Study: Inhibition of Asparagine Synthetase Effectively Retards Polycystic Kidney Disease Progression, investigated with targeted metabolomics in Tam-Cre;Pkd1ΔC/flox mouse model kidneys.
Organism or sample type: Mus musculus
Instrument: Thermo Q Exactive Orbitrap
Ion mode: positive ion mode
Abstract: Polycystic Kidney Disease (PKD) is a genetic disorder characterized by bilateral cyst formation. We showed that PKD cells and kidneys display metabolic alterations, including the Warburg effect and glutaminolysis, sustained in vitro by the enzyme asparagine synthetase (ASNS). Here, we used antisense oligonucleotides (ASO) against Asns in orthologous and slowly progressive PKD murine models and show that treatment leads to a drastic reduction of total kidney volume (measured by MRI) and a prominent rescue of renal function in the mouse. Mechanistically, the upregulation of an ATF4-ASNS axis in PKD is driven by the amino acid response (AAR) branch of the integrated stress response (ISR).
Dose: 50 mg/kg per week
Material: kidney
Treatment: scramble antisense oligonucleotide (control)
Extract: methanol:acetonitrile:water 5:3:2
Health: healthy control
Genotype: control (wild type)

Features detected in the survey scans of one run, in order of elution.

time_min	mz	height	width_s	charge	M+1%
2.29	605.406	1.9e5	1	2	89
2.29	493.353	1.6e5	2	2	60
2.29	567.831	1.6e5	1	-	-
2.29	338.290	1.4e5	4	-	-
2.29	111.522	1.1e5	5	-	-
2.29	89.507	1.9e6	13	-	-
2.29	565.353	6.7e5	1	2	59
2.29	583.393	5.2e5	1	2	68
2.29	546.355	3.6e5	1	2	62
2.29	449.327	2.4e5	2	2	44
2.29	471.340	2.1e5	2	2	44
2.29	413.230	2.0e5	1	-	-
2.29	155.129	1.5e5	5	-	-
2.29	548.834	1.1e5	1	2	45
2.29	100.112	1.1e5	16	-	-
2.29	115.075	1.0e5	1	-	-
2.29	435.212	9.8e4	1	-	-
2.29	321.264	9.1e4	2	-	-
2.29	251.128	8.1e4	1	-	-
2.29	451.805	7.7e4	1	-	-
2.30	543.340	6.4e5	1	2	59
2.30	524.343	4.9e5	2	2	59
2.30	504.808	2.3e5	1	2	58
2.30	545.818	1.9e5	1	-	-
2.30	526.821	1.8e5	1	2	80
2.30	476.373	1.7e5	2	-	-
2.30	117.066	1.6e5	2	-	-
2.30	142.098	9.0e4	5	-	-
2.30	192.124	8.7e4	4	-	-
2.30	561.379	1.1e6	1	2	48
2.30	502.330	8.6e5	1	2	43
2.30	521.327	6.7e5	1	2	51
2.30	499.314	3.6e5	1	2	55
2.30	523.805	2.4e5	1	2	42
2.30	571.429	2.4e5	3	-	-
2.30	563.857	2.0e5	1	2	69
2.30	780.475	1.6e5	2	1	36
2.30	427.314	1.4e5	1	-	-
2.30	824.501	1.2e5	1	-	-
2.30	141.085	1.1e5	6	-	-
2.30	602.447	7.7e4	2	-	-
2.31	539.366	2.0e6	1	2	61
2.31	99.055	1.7e6	3	-	-
2.31	480.317	6.2e5	2	2	60
2.31	541.844	4.3e5	2	2	62
2.31	482.794	3.4e5	2	2	48
2.31	736.448	2.3e5	2	1	42
2.31	942.600	1.5e5	1	-	-
2.31	530.853	1.5e5	1	-	-
2.31	501.792	1.3e5	1	-	-
2.31	90.008	9.0e4	2	-	-
2.31	255.232	9.0e4	3	-	-
2.31	741.404	8.8e4	1	-	-
2.31	519.831	1.0e6	1	2	49
2.31	458.303	4.1e5	1	2	51
2.31	898.574	3.5e5	2	1	45
2.31	460.781	3.4e5	2	2	38
2.31	692.422	2.9e5	2	1	38
2.31	560.343	1.5e5	2	-	-
2.31	177.113	1.2e5	7	-	-
2.31	936.568	9.5e4	1	-	-
2.31	111.522	9.0e4	1	-	-
2.31	558.421	8.1e4	2	-	-
2.31	516.317	7.7e4	2	-	-
2.32	854.547	8.7e5	2	1	49
2.32	486.827	5.7e5	1	2	50
2.32	402.358	3.1e5	4	1	24
2.32	648.396	3.0e5	2	1	43
2.32	508.840	2.8e5	1	2	68
2.32	604.369	2.5e5	2	1	30
2.32	972.647	2.4e5	1	-	-
2.32	609.325	2.1e5	1	-	-
2.32	653.351	1.8e5	1	-	-
2.32	748.542	1.6e5	2	-	-
2.32	859.503	1.6e5	2	1	52
2.32	565.298	1.4e5	2	-	-
2.32	697.377	1.3e5	1	-	-
2.32	167.129	1.3e5	6	-	-
2.32	366.337	1.1e5	2	-	-
2.32	608.415	8.6e4	2	-	-
2.32	140.118	8.6e4	5	-	-
2.32	169.145	7.9e4	4	-	-
2.32	497.818	2.2e6	1	2	48
2.32	502.293	1.5e6	2	-	-
2.32	810.521	1.4e6	2	1	46
2.32	815.477	3.6e5	2	1	38
2.32	892.542	2.0e5	1	-	-
2.32	500.295	1.8e5	1	-	-
2.32	470.369	1.5e5	1	-	-
2.32	432.199	1.4e5	1	-	-
2.33	766.495	2.5e6	2	1	44
2.33	928.621	1.1e6	2	1	65
2.33	464.814	7.7e5	1	2	50
2.33	771.450	5.0e5	2	1	49
2.33	478.282	3.4e5	1	2	55
2.33	848.515	2.5e5	1	-	-
2.33	933.576	2.2e5	1	-	-
2.33	571.931	1.4e5	4	-	-
2.33	488.332	1.4e5	1	-	-
2.33	483.791	1.3e5	1	-	-
2.33	271.227	8.5e4	3	-	-
2.33	727.424	9.5e5	2	1	35
2.33	442.801	8.1e5	1	2	58
2.33	804.489	3.6e5	1	1	56
2.33	660.490	2.5e5	2	1	41
2.33	445.278	2.3e5	1	-	-
2.33	80.275	2.1e5	1	-	-
2.33	704.516	1.9e5	2	-	-
2.33	743.398	1.6e5	1	-	-
2.33	787.424	9.4e4	1	-	-
2.34	683.398	1.4e6	2	1	41
2.34	526.293	1.3e6	2	1	28
2.34	889.550	8.7e5	1	1	42
2.34	65.599	6.1e5	1	-	-
2.34	456.269	5.5e5	1	2	39
2.34	70.491	5.4e5	1	-	-
2.34	434.256	4.3e5	1	2	49
2.34	503.296	4.0e5	2	1	22
2.34	75.383	3.5e5	1	-	-
2.34	760.463	3.3e5	1	1	36
2.34	905.524	3.2e5	1	-	-
2.34	574.395	3.2e5	1	-	-
2.34	616.463	2.9e5	2	-	-
2.34	98.289	2.5e5	1	-	-
2.34	699.372	2.4e5	2	-	-
2.34	382.316	2.2e5	3	-	-
2.34	618.421	2.2e5	2	-	-
2.34	549.416	2.0e5	2	2	75
2.34	65.711	1.8e5	1	-	-
2.34	70.603	1.5e5	1	-	-
2.34	186.981	1.4e5	8	-	-
2.34	662.448	1.3e5	2	-	-
2.34	708.170	1.2e5	3	-	-
2.34	528.353	1.0e5	1	-	-
2.34	706.474	1.0e5	1	-	-
2.34	676.427	9.7e4	1	-	-
2.34	71.042	8.4e4	1	-	-
2.34	595.345	2.4e6	2	1	34
2.34	845.524	2.2e6	1	1	43
2.34	639.372	1.9e6	2	1	38
2.34	111.020	1.6e6	12	-	-
2.34	419.241	1.5e6	1	1	26
2.34	144.982	1.2e6	8	-	-
2.34	370.259	1.0e6	1	1	19
2.34	861.498	6.2e5	1	1	38
2.34	431.778	5.4e5	1	2	50
2.34	530.369	4.4e5	1	1	28
2.34	375.214	4.0e5	1	-	-
2.34	611.319	4.0e5	2	1	29
2.34	567.293	3.8e5	1	1	31
2.34	486.343	3.6e5	1	1	21
2.34	523.267	3.3e5	2	1	26
2.34	716.437	2.9e5	1	-	-
2.34	93.509	2.7e5	1	-	-
2.34	655.346	2.7e5	2	-	-
2.34	705.211	2.6e5	4	-	-
2.34	479.241	2.3e5	2	-	-
2.34	91.054	1.7e5	5	-	-
2.34	823.541	1.6e5	1	-	-
2.34	632.401	1.5e5	1	-	-
2.34	518.369	1.4e5	1	-	-
2.34	573.363	1.3e5	1	-	-
2.34	66.150	1.0e5	1	-	-
2.34	440.301	1.0e5	1	-	-
2.34	290.610	8.2e4	2	-	-
2.34	817.471	8.3e5	2	1	46
2.34	96.068	4.6e5	2	-	-
2.34	176.106	3.3e5	5	-	-
2.34	85.040	2.8e5	7	-	-
2.34	420.787	2.6e5	2	-	-
2.34	267.172	2.3e5	2	-	-
2.34	779.515	2.2e5	1	-	-
2.34	120.056	1.8e5	4	-	-
2.34	485.311	1.5e5	1	-	-
2.34	474.342	1.5e5	1	-	-
2.34	824.574	1.4e5	1	-	-
2.34	529.337	1.3e5	1	-	-
2.34	668.178	1.3e5	3	-	-
2.34	70.065	1.3e5	5	-	-
2.34	89.056	1.3e5	1	-	-
2.34	102.092	9.5e4	16	-	-
2.35	78.721	1.6e6	1	-	-
2.35	735.489	5.6e5	1	1	42
2.35	672.411	2.1e5	1	-	-
2.35	707.169	2.1e5	4	-	-
2.35	83.836	1.7e5	1	-	-
2.35	441.285	1.3e5	2	-	-
2.35	83.613	2.1e6	1	-	-
2.35	773.445	1.6e6	1	1	37
2.35	78.833	1.3e6	1	-	-
2.35	83.725	9.5e5	1	-	-
2.35	100.063	3.1e5	6	-	-
2.35	235.169	3.0e5	1	-	-
2.35	84.164	2.8e5	1	-	-
2.35	734.506	2.6e5	1	-	-
2.35	528.411	2.5e5	2	-	-
2.35	527.403	1.4e5	2	-	-
2.35	181.108	9.6e4	2	-	-
2.35	709.168	9.3e4	3	-	-
2.36	140.082	1.9e6	5	-	-
2.36	73.941	1.1e6	1	-	-
2.36	163.098	8.4e5	8	-	-
2.36	68.938	8.3e5	1	-	-
2.36	97.076	7.4e5	3	-	-
2.36	122.071	6.2e5	2	-	-
2.36	79.272	5.6e5	1	-	-
2.36	736.521	5.5e5	1	-	-
2.36	74.060	3.9e5	2	-	-
2.36	78.944	3.4e5	1	-	-
2.36	136.087	3.2e5	5	-	-
2.36	484.384	2.6e5	2	-	-
2.36	154.098	1.0e5	5	-	-
2.36	647.437	2.1e6	1	1	31
2.36	702.214	1.8e6	4	1	57
2.36	691.463	1.5e6	1	1	34
2.36	692.494	1.0e6	1	1	50
2.36	440.358	7.2e5	2	1	18
2.36	74.053	5.7e5	1	-	-
2.36	126.103	4.8e5	2	-	-
2.36	351.181	4.4e5	1	-	-
2.36	198.185	2.9e5	1	-	-
2.36	690.479	2.8e5	1	1	32
2.36	332.342	2.8e5	4	-	-
2.36	667.177	2.8e5	4	-	-
2.36	177.124	2.6e5	1	-	-
2.36	742.539	2.5e5	6	-	-
2.36	200.201	2.4e5	1	-	-
2.36	770.562	2.4e5	4	-	-
2.36	445.314	2.2e5	1	-	-
2.36	109.076	2.0e5	2	-	-
2.36	163.991	1.4e5	6	-	-
2.36	554.288	1.4e5	2	-	-
2.36	701.139	1.1e5	2	3	135
2.36	424.363	1.0e5	1	-	-
2.37	396.332	2.3e6	2	1	23
2.37	395.363	1.8e6	1	1	24
2.37	768.554	1.5e6	57	-	-
2.37	401.287	1.0e6	2	1	21
2.37	357.261	9.9e5	2	1	26
2.37	335.279	8.4e5	2	1	23
2.37	268.300	3.7e5	4	-	-
2.37	74.492	3.1e5	1	-	-
2.37	379.305	2.9e5	2	-	-
2.37	669.175	1.4e5	3	-	-
2.37	207.017	1.1e5	2	-	-
2.37	651.450	1.0e5	1	-	-
2.37	603.411	2.2e6	2	1	35
2.37	352.306	1.8e6	2	1	23
2.37	648.468	1.3e6	2	1	43
2.37	69.488	1.1e6	2	-	-
2.37	69.161	5.3e5	1	-	-
2.37	155.110	4.9e5	1	-	-
2.37	162.104	4.2e5	2	-	-
2.37	329.168	3.9e5	1	-	-
2.37	69.600	3.5e5	1	-	-
2.37	149.082	2.8e5	10	-	-
2.37	71.263	2.5e5	1	-	-
2.37	313.143	2.2e5	1	-	-
2.37	155.361	1.7e5	1	-	-
2.37	174.090	1.2e5	5	-	-
2.37	380.337	1.1e5	2	-	-
2.38	646.453	6.9e5	1	-	-
2.38	179.093	6.9e5	8	-	-
2.38	161.082	4.1e5	3	-	-
2.38	166.098	3.8e5	9	-	-
2.38	307.155	3.5e5	1	-	-
2.38	175.098	2.2e5	2	-	-
2.38	606.421	2.1e5	1	-	-
2.38	165.077	1.2e5	3	-	-
2.38	604.442	2.1e6	1	1	36
2.38	123.079	1.0e6	5	-	-
2.38	308.280	7.8e5	2	-	-
2.38	66.371	3.2e5	1	-	-
2.38	343.787	2.3e5	3	-	-
2.38	144.354	2.2e5	1	-	-
2.38	744.554	1.8e5	5	-	-
2.38	79.029	1.5e5	5	-	-
2.38	88.509	1.3e5	4	-	-
2.38	133.097	7.3e5	1	-	-
2.38	285.142	4.5e5	1	-	-
2.38	98.071	3.7e5	6	-	-
2.38	411.740	2.3e5	4	-	-
2.38	133.348	2.3e5	1	-	-
2.38	82.053	1.8e5	6	-	-
2.38	148.087	1.8e5	5	-	-
2.38	333.328	1.4e5	1	-	-
2.38	122.089	1.3e5	1	-	-
2.38	600.343	1.1e5	1	-	-
2.39	558.400	9.8e5	1	1	40
2.39	518.369	5.0e5	2	-	-
2.39	562.395	3.7e5	1	-	-
2.39	502.373	3.4e5	1	-	-
2.39	660.489	3.0e5	1	-	-
2.39	263.129	2.7e5	1	-	-
2.39	221.154	1.9e5	1	-	-
2.39	751.547	1.8e5	18	-	-
2.39	119.014	1.6e5	1	-	-
2.39	642.437	1.4e5	3	-	-
2.39	466.329	1.3e5	5	-	-
2.39	140.082	2.1e6	2	1	8
2.39	514.374	1.8e6	1	1	41
2.39	95.061	6.0e5	5	-	-
2.39	122.090	5.4e5	1	-	-
2.39	114.074	3.6e5	2	-	-
2.39	72.044	3.2e5	2	-	-
2.39	100.039	2.6e5	2	-	-
2.39	84.064	2.4e5	8	-	-
2.39	121.064	2.4e5	2	-	-
2.39	241.116	2.1e5	1	-	-
2.39	111.522	1.3e5	4	-	-
2.39	233.190	1.2e5	2	-	-
2.39	117.066	8.6e4	2	-	-
2.39	407.756	8.3e4	4	-	-
2.40	470.348	2.3e6	1	1	23
2.40	474.342	3.5e5	1	-	-
2.40	315.180	2.7e5	1	-	-
2.40	89.059	2.2e5	2	-	-
2.40	155.129	1.6e5	3	-	-
2.40	90.008	1.4e5	5	-	-
2.40	271.154	8.6e5	1	-	-
2.40	572.437	4.5e5	2	-	-
2.40	125.071	3.0e5	3	-	-
2.40	96.056	2.8e5	5	-	-
2.40	138.066	2.6e5	5	-	-
2.40	138.103	2.4e5	2	-	-
2.40	100.077	2.0e5	1	-	-
2.40	414.321	1.4e5	1	-	-
2.40	824.538	1.3e5	1	-	-
2.40	70.065	1.0e5	2	-	-
2.41	227.128	2.6e6	1	1	11
2.41	384.311	1.4e6	1	1	24
2.41	377.209	1.2e6	1	-	-
2.41	382.295	9.5e5	2	1	24
2.41	339.253	6.6e5	1	1	21
2.41	101.035	5.0e5	2	-	-
2.41	780.511	3.0e5	1	-	-
2.41	76.039	2.3e5	1	-	-
2.41	165.091	2.2e5	1	-	-
2.41	423.758	1.8e5	5	-	-
2.41	358.265	1.7e5	1	-	-
2.41	613.086	1.5e5	2	3	99
2.41	527.403	1.2e5	2	-	-
2.41	627.762	1.1e5	2	-	-
2.41	183.102	1.0e5	1	-	-
2.41	743.542	1.0e5	2	-	-
2.41	796.585	9.1e4	2	-	-
2.41	528.411	6.7e5	1	1	29
2.41	291.253	4.6e5	2	-	-
2.41	313.235	4.0e5	1	-	-
2.41	452.373	3.4e5	4	-	-
2.41	505.390	3.2e5	2	-	-
2.41	288.199	2.2e5	1	-	-
2.41	372.347	2.0e5	5	-	-
2.41	661.411	1.9e5	1	-	-
2.41	584.070	1.7e5	1	3	66
2.41	569.394	1.6e5	2	3	67
2.41	72.081	1.5e5	6	-	-
2.41	598.411	1.5e5	2	3	70
2.41	309.283	1.3e5	4	-	-
2.41	546.375	1.2e5	1	-	-
2.41	100.112	1.0e5	33	-	-
2.41	754.566	8.2e4	2	-	-
2.42	111.020	1.1e6	3	-	-
2.42	279.159	5.9e5	1	1	19
2.42	484.384	5.3e5	1	1	31
2.42	736.484	4.4e5	1	1	48
2.42	149.023	1.8e5	1	-	-
2.42	639.398	1.5e5	1	2	100
2.42	144.982	1.3e6	2	-	-
2.42	554.385	1.3e5	2	-	-
2.42	524.361	1.1e5	1	2	73
2.43	692.458	1.1e6	1	1	38
2.43	440.358	5.7e5	1	1	19
2.43	617.384	2.9e5	1	2	62
2.43	569.060	1.4e5	2	-	-
2.43	505.891	1.1e5	2	-	-
2.43	595.371	2.9e5	1	2	70
2.43	177.164	2.5e5	1	-	-
2.43	502.348	1.7e5	1	2	57
2.43	195.174	1.5e5	1	-	-
2.43	688.463	1.2e5	1	-	-
2.43	648.432	1.4e6	2	1	38
2.43	89.507	1.2e6	24	-	-
2.43	573.358	3.2e5	2	2	71
2.43	653.387	1.3e5	1	-	-
2.43	480.336	1.2e5	1	2	60
2.43	575.836	1.2e5	1	-	-
2.43	554.719	1.1e5	2	-	-
2.43	597.849	9.3e4	1	-	-
2.43	111.522	8.9e4	4	-	-
2.43	539.709	8.4e4	3	3	120
2.44	366.321	2.4e5	4	-	-
2.44	530.288	1.5e5	2	-	-
2.44	644.437	1.2e5	1	-	-
2.44	794.526	1.0e5	1	-	-
2.44	352.291	8.3e4	7	-	-
2.44	90.507	8.2e4	10	-	-
2.44	604.406	1.9e6	1	1	31
2.44	551.345	2.5e5	1	2	84
2.44	609.361	1.9e5	1	-	-
